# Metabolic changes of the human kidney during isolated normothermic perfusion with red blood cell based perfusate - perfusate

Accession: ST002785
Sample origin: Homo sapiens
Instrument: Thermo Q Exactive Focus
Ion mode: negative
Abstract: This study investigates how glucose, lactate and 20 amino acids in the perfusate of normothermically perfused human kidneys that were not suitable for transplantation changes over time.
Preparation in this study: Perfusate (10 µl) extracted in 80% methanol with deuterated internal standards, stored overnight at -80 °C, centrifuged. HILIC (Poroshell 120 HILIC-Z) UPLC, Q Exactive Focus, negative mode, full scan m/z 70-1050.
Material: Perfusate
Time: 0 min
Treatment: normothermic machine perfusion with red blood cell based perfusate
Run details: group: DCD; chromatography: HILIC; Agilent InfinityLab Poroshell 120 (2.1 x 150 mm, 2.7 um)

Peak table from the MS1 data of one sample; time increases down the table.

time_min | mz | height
13.27 | 187.097 | 3.5e4
13.27 | 159.077 | 2.9e4
13.28 | 196.982 | 3.2e4
13.29 | 174.907 | 6.4e4
13.29 | 199.957 | 3.2e4
13.29 | 115.007 | 2.6e5
13.30 | 444.031 | 2.5e5
13.30 | 76.979 | 3.4e4
13.31 | 463.044 | 1.5e5
13.31 | 140.972 | 5.9e4
13.31 | 125.900 | 3.7e4
13.31 | 158.127 | 3.2e4
13.31 | 294.890 | 3.0e4
13.32 | 88.988 | 2.4e5
13.33 | 174.895 | 2.7e5
13.33 | 464.036 | 1.5e5
13.33 | 196.914 | 7.3e4
13.33 | 201.122 | 3.5e4
13.34 | 151.061 | 3.3e4
13.35 | 125.900 | 3.8e4
13.36 | 115.007 | 2.4e5
13.36 | 141.061 | 5.4e4
13.36 | 445.034 | 5.0e4
13.37 | 175.018 | 2.7e5
13.37 | 130.060 | 3.0e4
13.38 | 216.853 | 9.0e4
13.39 | 343.820 | 3.3e4
13.39 | 182.997 | 2.9e4
13.39 | 115.007 | 2.4e5
13.41 | 174.894 | 2.6e5
13.41 | 140.971 | 4.8e4
13.41 | 125.900 | 4.0e4
13.41 | 118.999 | 4.7e4
13.41 | 185.154 | 3.2e4
13.43 | 84.009 | 5.3e4
13.43 | 131.071 | 4.2e4
13.43 | 145.077 | 3.3e4
13.44 | 172.088 | 3.5e4
13.44 | 78.956 | 2.9e4
13.45 | 78.958 | 1.8e5
